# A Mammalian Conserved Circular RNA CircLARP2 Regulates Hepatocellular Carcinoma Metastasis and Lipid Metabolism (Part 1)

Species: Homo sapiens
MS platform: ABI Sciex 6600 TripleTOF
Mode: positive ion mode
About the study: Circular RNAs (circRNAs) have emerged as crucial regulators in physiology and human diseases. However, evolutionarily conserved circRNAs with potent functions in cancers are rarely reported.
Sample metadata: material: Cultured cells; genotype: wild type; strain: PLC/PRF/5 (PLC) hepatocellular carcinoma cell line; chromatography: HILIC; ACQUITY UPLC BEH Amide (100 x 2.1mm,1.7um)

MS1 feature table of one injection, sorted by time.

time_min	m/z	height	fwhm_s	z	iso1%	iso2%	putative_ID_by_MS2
10.36	836.6114	1.6e8	13	1	51	15
10.36	792.5882	1.0e8	9	-	-	-
10.36	806.6038	3.7e7	7	1	50	17
10.36	762.5418	3.2e7	6	1	46	16
10.38	750.5412	3.1e8	8	1	49	13
10.38	609.5228	2.8e7	8	1	46	-
10.40	704.5567	1.2e8	7	1	42	-	C39H79NO7P+
10.41	770.6031	9.2e7	7	1	43	-
10.41	1468.1282	5.2e7	4	1	87	41
10.41	700.5260	3.7e7	8	1	50	10	C39H75NO7P+
10.41	605.5491	3.6e7	7	1	45	11	C39H73O4+
10.41	589.5176	2.1e7	7	1	44	-	C38H69O4+
10.42	734.5673	1.9e9	6	1	45	12
10.42	731.6046	3.6e8	6	1	45	11	SM 36:1;O2, C41H83N2O6P [M+H]+
10.42	730.5363	4.4e7	7	1	42	-	C40H77NO8P+
10.43	776.5565	3.3e7	6	1	53	15
10.45	1494.1442	9.7e7	5	1	99	46
10.45	862.6301	4.7e7	5	1	56	14	C50H88NO8P [M+H]+
10.46	730.5728	5.8e7	7	1	33	-	C41H81NO7P+
10.52	760.5827	9.5e9	10	1	47	13	C42H82NO8P [M+H]+
10.53	1520.1602	6.0e8	8	1	93	47
10.58	1546.1763	2.5e8	6	1	96	48
10.62	810.5988	1.3e8	8	1	49	-	C46H84NO8P [M+H]+
10.64	792.5519	2.6e8	7	1	49	15
10.64	651.5333	6.6e7	7	1	47	-	C43H72O5 [M+H-H2O]+
10.64	790.6105	2.4e7	9	-	-	-
10.66	786.5983	5.5e9	9	1	49	13	C44H85NO8P+
10.66	836.6144	9.3e7	8	1	55	14
10.67	1572.1917	1.9e8	7	1	102	51
10.67	605.5489	4.2e7	11	1	41	-	C39H73O4+
10.67	1578.1452	2.5e7	6	-	-	-
10.71	520.5077	2.2e8	6	1	37	8	Cer 34:1;O2, C34H67NO3 [M+H-H2O]+
10.71	538.5182	5.8e7	6	1	37	11	Cer 34:1;O2, C34H67NO3 [M+H]+
10.71	264.2679	5.2e7	5	1	19	-
10.72	732.5879	1.4e8	7	1	48	9	C41H83NO7P+
10.72	790.5576	3.9e7	14	1	54	-
10.73	776.5573	3.6e7	7	1	50	15	C45H79NO7P+
10.74	768.5516	2.9e7	7	1	47	-
10.74	808.5808	2.6e7	11	1	61	-
10.75	758.6034	6.5e7	8	1	46	-
10.75	771.6075	2.4e7	16	-	-	-
10.79	818.6038	3.5e8	7	1	53	-
10.79	748.5832	3.3e8	9	1	45	11	C41H83NO8P+
10.79	750.5415	9.0e7	7	1	45	-	C43H77NO7P+
10.79	770.6030	5.0e7	16	-	-	-
10.80	631.5647	4.9e7	6	1	45	11	C41H75O4+
10.82	768.5882	1.2e8	8	1	48	-	PC O-36:4, C44H82NO7P [M+H]+
10.84	812.6143	3.1e8	10	1	51	14	C46H87NO8P+
10.84	726.5415	3.5e7	7	1	51	16
10.85	796.6188	8.9e7	10	1	48	11
10.85	794.6037	7.1e7	14	1	50	-	C46H84NO7P [M+H]+
10.88	1436.0662	8.4e7	6	1	90	42
10.89	718.5364	8.2e8	7	1	46	12
10.89	577.5177	3.7e8	7	1	42	9	C37H69O4+
10.89	733.6208	2.7e7	7	1	50	12	C41H85N2O6P [M+H]+
10.90	708.5100	6.1e7	6	1	49	13
10.90	764.5723	3.2e7	6	1	56	-
10.91	663.4520	3.1e8	6	1	45	11
10.91	1462.0812	4.6e7	7	1	89	40
10.91	607.3897	3.5e7	6	1	41	9
10.91	809.6519	2.5e7	8	1	49	13
10.91	680.4785	2.1e7	6	1	44	12
10.93	1486.0817	3.6e7	5	1	90	-
10.94	627.5332	1.4e8	7	1	43	11	C41H71O4+
10.96	768.5518	4.7e8	7	1	50	13
10.96	846.6350	4.0e7	7	1	55	-	C50H88NO7P [M+H]+
10.96	1512.0965	3.8e7	7	1	102	51
10.98	744.5516	6.8e8	8	1	45	13
10.98	820.6194	2.2e8	8	1	54	-	C48H86NO7P [M+H]+
10.98	794.5666	6.8e7	7	1	50	13	C45H80NO8P [M+H]+
10.98	1488.0919	4.3e7	8	1	84	42
10.99	718.5721	1.3e9	8	1	44	-	C40H80NO7P [M+H]+
10.99	603.5333	2.8e8	8	1	42	10	C39H71O4+
11.01	1436.1426	2.4e7	4	1	90	43
11.05	568.5651	4.6e7	6	1	42	11	C36H74NO3+
11.05	752.5568	2.9e7	21	-	-	-
11.08	744.5877	2.7e9	7	1	48	-
11.08	1488.1720	8.6e7	6	1	100	56
11.09	822.6345	8.5e7	8	1	52	15	PC O-40:5, C48H88NO7P [M+H]+
11.11	774.5987	6.8e8	10	1	48	13
11.11	794.6040	1.7e8	8	1	54	-	PC O-38:5, C46H84NO7P [M+H]+
11.11	1518.1839	3.8e7	7	1	93	-
11.12	1464.1691	3.1e7	10	1	89	-
11.12	1514.1877	2.6e7	7	1	94	-
11.15	770.6038	5.4e8	10	1	49	-
11.16	1491.1889	3.9e7	10	-	-	-
11.18	720.5883	7.6e8	8	1	42	10	C40H83NO7P+
11.18	800.6146	3.0e8	11	1	50	13	C45H86NO8P [M+H]+
11.18	776.5569	2.9e8	7	1	51	-	C45H79NO7P+
11.18	1466.1851	3.6e7	7	1	104	46
11.18	1516.2003	2.8e7	11	1	88	-
11.18	1520.1976	2.7e7	10	1	72	-
11.22	726.5413	4.8e7	7	1	48	12
11.24	746.6036	3.7e9	10	1	47	12
11.25	1492.2017	1.1e8	10	1	97	46
11.28	768.5860	3.8e7	12	1	44	-
11.31	778.5722	5.5e7	9	1	50	-
11.31	1518.2175	4.2e7	7	1	96	-
11.33	772.6192	7.2e8	10	1	47	11	C44H87NO7P+
11.33	796.6195	1.3e8	10	1	51	-
11.36	822.6353	6.6e7	9	1	55	15	C48H88NO7P [M+H]+
11.37	732.5885	7.7e7	10	1	45	-	C41H83NO7P+
11.39	794.5671	2.2e7	7	1	56	-
11.42	826.6302	3.5e7	9	1	47	15
11.42	676.5261	3.1e7	8	1	40	-
11.43	770.5674	4.4e7	8	1	52	-	C43H81NO8P+
11.44	838.6301	4.5e7	8	1	54	16
11.47	702.5416	8.8e8	8	1	44	11	C39H76NO7P [M+H]+
11.47	812.6147	1.8e8	6	1	51	-	C46H87NO8P+
11.47	758.6042	1.3e8	8	1	47	-	C43H84NO7P [M+H]+
11.47	561.5232	9.7e7	8	1	41	10	C37H69O3+
11.47	732.5523	9.5e7	7	1	47	13
11.47	591.5337	3.6e7	7	1	41	10	C38H71O4+
11.47	758.5675	3.3e7	11	1	45	-	C42H81NO8P+
11.47	364.2603	2.9e7	7	1	21	-
11.47	724.5238	2.1e7	10	1	37	-	C39H76NO7P [M+Na]+
11.48	846.6354	2.3e7	7	1	48	-	C50H88NO7P [M+H]+
11.49	1404.0780	4.5e7	7	1	87	38	C78H153N2O14P2+
11.49	339.2888	3.6e7	9	1	24	3	C21H39O3+
11.50	752.5572	2.6e8	7	1	49	13
11.50	1454.0925	2.2e7	6	1	91	55
11.51	1430.0928	2.3e7	5	1	87	44
11.54	728.5573	2.8e8	7	1	44	11	C41H78NO7P [M+H]+
11.54	734.6040	1.4e8	9	1	46	12	C41H84NO7P [M+H]+
11.54	778.5730	8.9e7	6	1	48	14	C45H81NO7P+
11.54	864.6459	4.5e7	7	1	54	17	C50H90NO8P [M+H]+
11.54	587.5388	2.9e7	7	1	34	9	C39H71O3+
11.54	820.6197	2.8e7	6	1	59	-	C48H86NO7P [M+H]+
11.57	762.5986	3.4e8	8	1	50	13	C42H85NO8P+
11.58	684.2015	4.0e7	6	1	54	42
11.62	785.6517	2.7e8	8	1	50	14	C45H89N2O6P [M+H]+
11.66	759.6361	1.3e8	6	1	34	-	SM 38:1;O2, C43H87N2O6P [M+H]+
11.66	810.5967	4.6e7	18	-	-	-	C44H86NNaO8P+
11.67	788.6141	4.1e9	10	1	49	14	C44H86NO8P [M+H]+
11.67	814.6297	1.1e9	11	1	52	15	C46H88NO8P [M+H]+
11.71	1576.2236	1.2e8	8	1	102	51
11.71	1602.2383	6.9e7	8	1	100	49
11.75	811.6667	3.7e8	7	1	55	15	C47H92N2O6P+
11.77	822.6343	2.2e7	12	1	58	-	PC O-40:5, C48H88NO7P [M+H]+
11.78	770.5678	9.1e7	6	1	51	12	C43H81NO8P+
11.79	785.6518	1.5e8	7	1	50	13	C45H89N2O6P [M+H]+
11.79	629.5486	2.5e7	6	1	53	13
11.81	798.6346	4.0e7	16	1	48	11	C46H88NO7P [M+H]+
11.86	760.6198	1.1e8	12	1	49	11	C43H87NO7P+
11.92	548.5391	1.1e8	6	1	42	8	C36H70NO2+
11.92	840.6459	1.0e8	13	1	57	15
11.92	846.6355	6.9e7	8	1	56	-	PC O-42:7, C50H88NO7P [M+H]+
11.92	776.6148	3.5e7	11	1	50	-	C43H87NO8P+
11.92	778.5731	3.0e7	6	1	47	-	C45H80NO7P [M+H]+
11.92	566.5497	2.8e7	6	1	40	10	Cer 36:1;O2, C36H71NO3 [M+H]+
11.92	588.5314	2.7e7	6	1	45	10
11.92	836.6123	2.5e7	14	1	52	-	C46H88NNaO8P+
12.00	796.6198	5.6e7	9	1	52	-
12.00	768.5500	2.7e7	10	1	48	-
12.00	754.5730	2.6e7	11	1	44	12	C43H81NO7P+
12.02	1492.1294	8.7e7	7	1	91	46
12.03	746.5677	9.0e8	7	1	45	12
12.03	605.5490	3.5e8	7	1	43	10	C39H73O4+
12.03	802.6305	1.1e8	21	1	50	15	PC 37:1, C45H88NO8P [M+H]+
12.03	772.5832	8.7e7	7	1	50	16	C43H83NO8P+
12.03	787.6677	4.6e7	7	1	42	12
12.03	716.5564	3.9e7	8	1	45	-	C40H78NO7P [M+H]+
12.03	786.6367	3.8e7	8	1	36	-
12.03	631.5647	2.9e7	7	1	44	12	C41H76O5 [M+H-H2O]+
12.05	1337.8653	2.4e7	7	1	73	32
12.07	761.6524	4.7e7	6	1	49	14
12.07	1468.9231	3.8e7	7	1	87	42
12.10	848.6510	1.1e8	10	1	56	-
12.16	799.6681	3.5e8	7	1	53	15	C46H92N2O6P+
12.16	746.6045	1.6e8	8	1	48	-
12.18	821.6506	2.6e7	8	1	51	-	C46H91N2O6P [M+Na]+
12.24	772.6196	7.7e8	9	1	47	-	C44H87NO7P+
12.24	828.6462	6.2e7	9	1	52	16	C47H91NO8P+
12.24	794.6019	5.5e7	9	1	45	-
12.25	822.6344	2.1e7	7	1	55	-
12.28	1197.7946	2.8e7	7	1	66	28
12.30	770.6021	2.7e7	8	1	48	-	C42H86NNaO7P+
12.34	748.6198	3.6e8	10	1	47	12	C42H86NO7P [M+H]+
12.34	754.5730	2.3e7	7	1	50	15	C43H81NO7P+
12.38	1134.7858	1.2e8	6	1	67	25
12.38	1156.7678	6.0e7	8	1	67	26
12.38	1116.7753	3.9e7	7	1	69	29
12.39	798.6355	7.3e7	10	1	33	-
12.39	596.5966	6.6e7	6	1	41	9	C38H78NO3+
12.39	630.6173	5.2e7	7	1	46	11	C42H80NO2+
12.39	806.6044	2.8e7	7	1	55	12	C47H85NO7P+
12.40	774.6350	5.8e8	8	1	50	13	C44H89NO7P+
12.40	772.5832	2.5e7	8	1	52	-	C43H83NO8P+
12.45	1108.7702	4.0e7	7	1	62	22
12.46	850.6669	5.9e7	10	1	57	19
12.46	796.6175	4.1e7	10	1	51	-
12.46	824.6511	3.6e7	10	1	54	-	C48H90NO7P [M+H]+
12.46	1130.7522	3.1e7	6	1	62	22
12.53	704.5572	2.9e7	8	1	43	11	PE O-34:1, C39H78NO7P [M+H]+
12.58	800.6505	1.4e8	8	1	45	11
12.58	756.5888	2.7e7	8	-	-	-	C43H83NO7P+
12.58	752.5551	2.1e7	7	1	46	-
12.59	730.5728	2.8e8	8	1	46	12	C41H81NO7P+
12.59	589.5543	2.9e7	7	1	41	10	C39H73O3+
12.61	994.7150	4.3e7	5	1	63	22
12.61	758.2203	3.8e7	6	1	73	55
12.61	603.4609	2.4e7	7	1	37	8
12.61	648.5187	2.1e7	5	1	48	12
12.62	762.6354	2.6e7	9	1	46	13	PC O-35:0, C43H88NO7P [M+H]+
12.65	972.7327	1.3e8	6	1	61	21	C54H101NO13 [M+H]+
12.65	954.7220	6.5e7	6	1	62	22
12.65	630.6170	6.5e7	6	1	46	10	C42H80NO2+
12.69	1626.3597	8.7e7	6	1	106	61
12.71	813.6820	4.0e9	8	1	53	15	C47H93N2O6P [M+H]+
12.71	946.7171	3.5e7	7	1	54	19	C52H99NO13 [M+H]+
12.75	1600.3448	2.6e7	7	1	95	59
12.76	756.5888	2.4e7	9	1	53	14	C43H83NO7P+
12.78	787.6667	1.1e9	7	1	52	14
12.78	842.6615	1.7e8	11	1	53	15	C48H92NO8P [M+H]+
12.79	816.6460	1.9e8	9	1	54	17	PC 38:1, C46H90NO8P [M+H]+
12.80	809.6490	8.6e7	8	1	48	16
12.80	577.5181	2.3e7	7	1	36	11	C37H69O4+
12.82	339.2888	3.7e7	8	1	23	-	C21H39O3+
12.83	617.5103	4.1e7	5	1	39	9
12.83	839.6989	2.2e7	10	1	52	14
12.85	868.6774	3.9e7	11	1	57	16	C50H95NO8P+
12.86	643.5259	3.7e7	8	1	40	11
12.92	835.6645	1.3e8	8	1	54	15	C47H93N2NaO6P+
13.03	602.5861	7.9e7	5	1	44	-	C40H76NO2+
13.03	642.5785	2.6e7	5	1	46	10
13.03	620.5966	2.2e7	5	1	44	-
13.08	792.6693	2.2e8	6	1	54	16
13.08	832.6619	1.7e8	7	1	54	16
13.08	810.6801	1.6e8	6	1	53	16	HexCer 42:2;O2, C48H91NO8 [M+H]+
13.08	630.6170	1.1e8	6	1	45	11	C42H81NO3 [M+H-H2O]+
13.08	576.5704	5.2e7	7	1	42	8
13.12	815.6978	2.2e8	7	1	54	15	C47H96N2O6P+
13.12	1340.8845	2.2e7	9	1	42	-
13.13	784.6644	6.4e7	6	1	53	15	HexCer 40:1;O2, C46H89NO8 [M+H]+
13.15	628.6014	1.6e8	7	1	46	-
13.15	766.6538	8.8e7	7	1	51	15
13.15	806.6463	7.8e7	8	1	49	15
13.15	646.6120	5.1e7	7	1	45	-	C42H79NO3 [M+H]+
13.15	668.5939	4.1e7	7	1	51	12
13.15	604.6015	3.8e7	7	1	45	11
13.17	1339.8810	2.8e7	9	-	-	-
13.20	789.6827	6.8e7	7	1	50	14	C45H93N2O6P [M+H]+
13.20	876.6823	2.5e7	8	1	59	-
13.21	827.6999	8.5e7	9	1	55	14
13.21	602.5859	8.0e7	5	1	47	-	C40H76NO2+
13.21	642.5783	2.4e7	5	1	44	9
13.21	620.5965	2.3e7	6	1	41	-
13.31	801.6834	3.0e8	8	1	51	14
13.31	800.6512	5.0e7	13	-	-	-
13.32	823.6653	6.6e7	8	1	51	15
13.37	1199.8099	4.5e7	8	1	69	27
13.43	776.6511	2.2e7	10	1	52	13	C44H90NO7P [M+H]+
13.45	1136.8007	1.3e8	7	1	69	28
13.47	1158.7828	8.8e7	8	1	68	26
13.47	632.6328	5.2e7	7	1	47	11	C42H82NO2+
13.47	1118.7907	4.2e7	7	1	71	25
13.50	802.6653	5.5e7	7	1	52	15	PC O-38:1, C46H92NO7P [M+H]+
13.56	616.6015	7.5e7	7	1	45	-	C41H78NO2+
13.56	656.5941	4.0e7	7	1	42	11
13.63	590.5860	2.8e7	7	1	45	10	C39H76NO2+
13.66	820.6619	5.2e7	6	1	51	-
13.66	758.6041	2.2e7	10	1	51	-
13.67	780.6696	3.7e7	7	1	54	15	C47H91NO8 [M+H-H2O]+
13.67	798.6800	2.5e7	7	1	52	14	HexCer 41:1;O2, C47H91NO8 [M+H]+
13.71	996.7302	7.6e7	6	1	61	21
13.75	632.6327	1.2e8	7	1	47	10	C42H82NO2+
13.75	956.7376	1.1e8	7	1	61	22
13.76	974.7479	2.3e8	7	1	62	20	Hex2Cer 42:1;O2, C54H103NO13 [M+H]+
13.76	841.7141	1.5e8	7	1	53	16	C49H98N2O6P+
13.76	619.5261	5.5e7	5	1	39	9
13.76	579.5338	2.3e7	6	1	43	-
13.77	870.6926	1.7e8	7	1	61	18	C50H96NO8P [M+H]+
13.77	844.6777	6.6e7	12	1	52	16	PC 40:1, C48H94NO8P [M+H]+
13.77	896.7086	2.7e7	6	1	56	15
13.80	647.4572	9.7e8	7	1	46	10
13.82	815.6977	3.3e9	9	1	53	15	C47H96N2O6P+
13.84	1630.3909	6.1e7	6	1	106	62
13.88	837.6799	1.9e8	13	1	57	15	C47H95N2NaO6P+
14.05	1318.2310	3.2e7	6	1	94	46
14.07	670.6094	1.3e8	7	1	46	11
14.09	630.6169	7.8e8	7	1	47	-	C42H80NO2+
14.09	648.6275	2.3e8	7	1	48	11	Cer 42:2;O2, C42H81NO3 [M+H]+
14.09	264.2680	7.6e7	11	1	20	2
14.09	612.6066	6.3e7	6	1	46	-
14.13	644.5941	2.9e7	9	1	43	11
14.15	794.6848	3.3e8	7	1	52	16	C48H93NO8 [M+H-H2O]+
14.15	604.6014	2.5e8	8	1	44	10	C40H78NO2+
14.16	812.6954	2.2e8	7	1	54	16	HexCer 42:1;O2, C48H93NO8 [M+H]+
14.16	622.6121	6.5e7	8	1	43	10	Cer 40:1;O2, C40H79NO3 [M+H]+
14.16	829.7152	4.4e7	8	1	55	15
14.19	834.6774	1.8e8	8	1	55	16
14.19	632.6301	1.6e8	12	1	46	11
14.19	614.6223	2.2e7	7	1	54	15
14.22	817.7137	6.9e7	7	1	51	14
14.27	670.6095	5.8e7	7	1	48	-
14.44	650.6435	3.1e7	7	1	44	-	C42H84NO3+
14.63	618.6172	1.2e8	6	1	45	11	C41H80NO2+
14.63	658.6097	4.8e7	8	1	45	11
14.64	636.6277	3.3e7	6	1	47	11	Cer 41:1;O2, C41H81NO3 [M+H]+
14.75	898.7243	2.3e7	10	1	61	18	C52H100NO8P [M+H]+
14.76	607.5652	2.4e7	6	1	43	9
14.78	647.5573	5.7e7	7	1	43	10
14.78	872.7086	4.3e7	9	1	56	17	C50H98NO8P [M+H]+
14.82	843.7302	2.4e7	9	1	56	15	C49H99N2O6P [M+H]+
15.04	658.6485	2.8e7	6	1	50	-	Cer 44:2;O2, C44H85NO3 [M+H-H2O]+
15.11	650.6429	2.3e8	8	1	46	12	Cer 42:1;O2, C42H83NO3 [M+H]+
15.12	632.6324	7.7e8	8	1	47	12	C42H82NO2+
15.12	264.2680	7.0e7	8	1	20	2
15.12	614.6221	6.0e7	7	1	47	11
15.12	1322.2619	4.6e7	8	1	90	46
15.14	672.6249	1.3e8	10	1	49	12
15.44	652.6592	2.9e7	5	1	46	11	Cer 42:0;O2, C42H85NO3 [M+H]+
15.56	646.6485	2.6e7	7	1	48	13	C43H84NO2+
15.85	882.7311	9.9e7	6	1	66	22
15.85	636.6640	3.7e7	6	1	45	12
15.92	660.6638	4.9e7	7	1	47	12	C44H86NO2+
15.96	1373.9465	4.2e7	9	1	85	40
15.96	1390.9734	2.9e7	9	1	85	42
16.01	547.4711	3.5e7	12	1	38	-	C35H63O4+
16.03	1399.9624	5.5e7	8	1	86	40
16.03	1416.9881	4.0e7	8	1	86	53
16.06	573.4867	3.6e7	10	1	40	-
16.08	601.5179	2.8e7	12	1	45	-	C39H70O5 [M+H-H2O]+
16.10	1425.9774	3.6e7	8	1	89	41
16.11	1443.0041	2.5e7	8	1	86	57
16.25	969.8340	4.4e7	9	1	65	24
16.35	1375.9622	3.0e7	7	1	86	39
16.36	1401.9777	1.2e8	8	1	87	38
16.36	1419.0036	8.4e7	8	1	85	46
16.36	1423.9579	3.1e7	8	1	85	-
16.39	547.4710	2.8e7	13	1	42	-	C35H63O4+
16.40	863.6889	5.0e8	6	1	67	22
16.40	908.7467	3.7e8	6	1	68	23
16.40	880.7154	3.4e8	6	1	66	22
16.40	575.5022	2.4e8	9	1	42	-
16.40	885.6713	2.7e7	6	1	64	22
16.40	549.4869	2.3e7	12	1	35	-
16.44	1427.9925	1.2e8	8	1	88	43
16.44	601.5177	1.1e8	11	1	41	-	C39H69O4+
16.44	1445.0192	7.7e7	8	1	87	62
16.44	766.6900	4.1e7	7	1	52	23	TG 44:1, C47H88O6 [M+NH4]+
16.44	794.7193	3.4e7	7	1	48	12
16.44	1449.9719	2.9e7	9	1	95	55
16.44	573.4866	2.1e7	12	1	39	-
16.46	792.7055	6.3e7	7	1	60	-
16.49	820.7362	5.2e7	9	1	57	18
16.51	818.7212	5.7e7	8	1	56	-
16.51	846.7522	4.5e7	10	1	57	19
16.51	1454.0085	4.1e7	8	1	88	41
16.51	1471.0349	2.8e7	8	1	91	94
16.56	1415.9929	3.0e7	7	1	88	39
16.60	589.5179	2.5e7	11	1	45	10	C38H69O4+
16.61	844.7371	2.4e7	21	1	62	-	TG 50:4, C53H94O6 [M+NH4]+
16.66	922.7822	4.4e7	6	1	61	-
16.67	894.7526	5.1e7	6	1	68	-
16.68	920.7682	4.7e7	7	1	69	-
16.68	948.7990	3.3e7	7	1	66	-
16.70	806.7214	3.7e7	7	1	58	-	TG 47:2, C50H92O6 [M+NH4]+
16.70	834.7519	3.0e7	7	1	58	19
16.71	1403.9932	6.7e7	9	1	85	41
16.71	1421.0190	4.1e7	10	1	88	49
16.73	603.5334	1.2e8	10	1	45	10
16.73	1451.9882	2.8e7	10	1	90	-
16.73	1023.8805	2.7e7	8	1	64	25
16.74	1430.0081	1.1e8	10	1	87	41
16.74	1447.0347	7.2e7	10	1	92	57
16.74	832.7370	2.7e7	9	1	58	-	TG 49:3, C52H94O6 [M+NH4]+
16.77	601.5178	7.4e7	9	-	-	-	C39H69O4+
16.80	1473.0507	4.1e7	8	1	92	86
16.81	1456.0239	5.9e7	8	1	91	45
16.81	602.5212	3.2e7	9	-	-	-
16.83	896.7684	4.8e7	12	1	70	-
16.83	870.7527	4.8e7	7	1	62	-
16.83	898.7816	4.0e7	7	1	50	-
16.89	794.7212	3.6e8	6	1	54	19
16.89	768.7059	5.5e7	5	1	54	12
16.89	495.4399	4.1e7	5	1	35	5	C31H59O4+
16.91	820.7367	6.5e8	6	1	57	-	TG 48:2, C51H94O6 [M+NH4]+
16.91	575.5023	1.7e8	9	1	38	-
16.91	549.4868	1.6e8	6	1	40	8
16.91	521.4555	1.2e8	5	1	35	-	C33H61O4+
16.91	523.4719	4.3e7	6	1	41	7
16.91	799.6770	2.6e7	7	1	58	16
16.92	848.7660	2.6e8	9	1	48	16
16.92	547.4711	1.0e8	6	1	36	-	C35H63O4+
16.92	825.6926	5.6e7	7	1	56	17	C51H94O6 [M+Na]+
16.94	846.7523	4.5e8	8	1	61	-	TG 50:3, C53H96O6 [M+NH4]+
16.94	851.7083	4.3e7	8	1	57	18	C53H96O6 [M+Na]+
16.95	874.7826	1.5e8	10	1	57	19
17.00	573.4867	3.1e7	8	1	47	-
17.01	872.7682	2.4e8	9	1	65	-
17.01	578.5214	5.2e7	9	1	21	-
17.02	1432.0235	3.6e7	9	1	86	39
17.02	1406.0085	3.6e7	8	1	93	39
17.02	1423.0349	2.3e7	8	1	93	39
17.03	1458.0392	2.8e7	8	1	84	47
17.04	1449.0501	2.7e7	8	1	80	45
17.04	1475.0664	2.2e7	8	1	89	49
17.05	922.7837	2.1e8	5	1	67	-
17.05	369.3508	2.1e8	4	1	30	4	C27H45+
